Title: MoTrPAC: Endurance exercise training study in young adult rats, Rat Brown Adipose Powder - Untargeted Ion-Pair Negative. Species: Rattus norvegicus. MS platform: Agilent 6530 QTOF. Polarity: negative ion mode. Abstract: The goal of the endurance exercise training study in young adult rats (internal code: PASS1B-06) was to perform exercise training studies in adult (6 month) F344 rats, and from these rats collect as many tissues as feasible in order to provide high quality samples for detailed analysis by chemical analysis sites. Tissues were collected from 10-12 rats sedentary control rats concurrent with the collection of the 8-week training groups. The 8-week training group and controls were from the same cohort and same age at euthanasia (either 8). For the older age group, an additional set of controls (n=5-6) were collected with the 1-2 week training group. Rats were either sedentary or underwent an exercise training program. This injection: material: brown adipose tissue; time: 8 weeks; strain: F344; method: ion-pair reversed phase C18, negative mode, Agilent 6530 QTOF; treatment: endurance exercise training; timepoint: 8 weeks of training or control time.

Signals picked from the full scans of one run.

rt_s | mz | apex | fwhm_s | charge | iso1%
129 | 451.076 | 2.2e3 | 5 | - | -
129 | 118.928 | 1.9e3 | 12 | - | -
129 | 502.058 | 1.9e3 | 10 | - | -
130 | 415.148 | 3.9e3 | 8 | - | -
131 | 189.097 | 5.1e3 | 9 | - | -
131 | 497.151 | 2.9e3 | 7 | - | -
131 | 427.101 | 2.6e3 | 6 | - | -
131 | 295.204 | 2.3e3 | 5 | - | -
131 | 418.160 | 2.0e3 | 5 | - | -
131 | 392.152 | 2.0e3 | 5 | - | -
131 | 438.033 | 2.0e3 | 11 | - | -
132 | 365.169 | 8.3e3 | 7 | - | -
132 | 359.150 | 6.2e3 | 6 | - | -
132 | 333.143 | 6.0e3 | 7 | - | -
132 | 136.108 | 5.9e3 | 6 | - | -
132 | 409.130 | 5.0e3 | 8 | - | -
132 | 491.132 | 4.5e3 | 9 | - | -
132 | 486.220 | 3.9e3 | 6 | - | -
132 | 304.102 | 3.0e3 | 7 | - | -
132 | 518.247 | 3.0e3 | 6 | - | -
132 | 512.225 | 2.6e3 | 5 | - | -
132 | 612.193 | 2.5e3 | 6 | - | -
132 | 568.225 | 2.5e3 | 6 | - | -
132 | 573.137 | 2.2e3 | 6 | - | -
132 | 342.174 | 2.2e3 | 6 | - | -
132 | 473.061 | 2.0e3 | 23 | - | -
132 | 480.202 | 1.9e3 | 4 | - | -
132 | 606.269 | 1.8e3 | 5 | - | -
133 | 289.184 | 7.0e3 | 7 | - | -
133 | 283.164 | 6.6e3 | 6 | - | -
133 | 339.164 | 3.7e3 | 6 | - | -
133 | 530.189 | 2.5e3 | 5 | - | -
133 | 221.085 | 2.2e3 | 6 | - | -
133 | 524.266 | 2.1e3 | 5 | - | -
133 | 618.218 | 2.1e3 | 4 | - | -
133 | 509.104 | 1.9e3 | 7 | - | -
133 | 536.212 | 1.9e3 | 5 | - | -
133 | 519.128 | 1.9e3 | 6 | - | -
133 | 380.091 | 1.8e3 | 7 | - | -
134 | 236.004 | 2.9e3 | 10 | - | -
134 | 325.041 | 2.5e3 | 8 | - | -
134 | 462.093 | 1.8e3 | 7 | - | -
136 | 326.989 | 2.5e3 | 10 | - | -
136 | 423.001 | 2.4e3 | 6 | - | -
136 | 416.975 | 2.2e3 | 12 | - | -
136 | 430.974 | 1.9e3 | 6 | - | -
137 | 539.001 | 5.9e3 | 5 | - | -
137 | 580.990 | 2.9e3 | 7 | - | -
137 | 732.931 | 2.4e3 | 5 | - | -
137 | 592.938 | 2.4e3 | 5 | - | -
137 | 614.988 | 2.1e3 | 4 | - | -
138 | 692.077 | 2.5e3 | 22 | - | -
138 | 532.925 | 2.1e3 | 10 | - | -
138 | 696.992 | 1.9e3 | 4 | - | -
139 | 534.086 | 6.1e3 | 25 | - | -
139 | 610.073 | 3.9e3 | 23 | - | -
139 | 616.090 | 3.8e3 | 23 | - | -
139 | 548.039 | 3.1e3 | 23 | - | -
139 | 636.061 | 3.0e3 | 17 | - | -
139 | 630.040 | 2.7e3 | 17 | - | -
139 | 704.027 | 2.3e3 | 13 | - | -
139 | 453.086 | 2.1e3 | 21 | - | -
140 | 470.056 | 8.2e3 | 22 | 1 | 30
140 | 458.102 | 5.8e3 | 24 | - | -
140 | 634.063 | 4.0e3 | 24 | - | -
140 | 540.106 | 4.0e3 | 23 | - | -
140 | 412.068 | 2.5e3 | 20 | - | -
140 | 716.066 | 2.2e3 | 24 | - | -
140 | 648.012 | 1.9e3 | 18 | - | -
140 | 410.937 | 1.9e3 | 12 | - | -
141 | 529.177 | 8.2e3 | 10 | - | -
141 | 605.160 | 5.4e3 | 10 | - | -
141 | 114.935 | 4.6e3 | 21 | - | -
141 | 705.136 | 3.7e3 | 11 | - | -
141 | 246.029 | 3.7e3 | 11 | - | -
141 | 543.127 | 3.1e3 | 9 | 1 | 56
141 | 523.059 | 3.1e3 | 9 | - | -
141 | 303.943 | 2.7e3 | 11 | - | -
141 | 289.080 | 2.7e3 | 10 | - | -
141 | 554.056 | 2.5e3 | 27 | 1 | 58
141 | 345.991 | 2.5e3 | 19 | - | -
141 | 352.010 | 2.4e3 | 22 | - | -
141 | 565.145 | 2.3e3 | 9 | - | -
141 | 293.091 | 2.3e3 | 7 | - | -
141 | 300.116 | 2.1e3 | 21 | - | -
142 | 371.188 | 8.4e3 | 8 | - | -
142 | 218.111 | 6.8e3 | 10 | - | -
142 | 459.125 | 6.8e3 | 8 | 1 | 27
142 | 682.253 | 4.6e3 | 8 | - | -
142 | 618.223 | 4.6e3 | 7 | - | -
142 | 576.161 | 4.4e3 | 7 | - | -
142 | 612.202 | 4.3e3 | 6 | - | -
142 | 446.066 | 3.8e3 | 23 | - | -
142 | 629.152 | 3.8e3 | 10 | 1 | 44
142 | 505.088 | 3.6e3 | 9 | - | -
142 | 535.107 | 3.2e3 | 9 | - | -
142 | 558.078 | 3.0e3 | 24 | - | -
142 | 687.163 | 3.0e3 | 10 | - | -
142 | 776.209 | 2.9e3 | 8 | - | -
142 | 466.033 | 2.5e3 | 17 | - | -
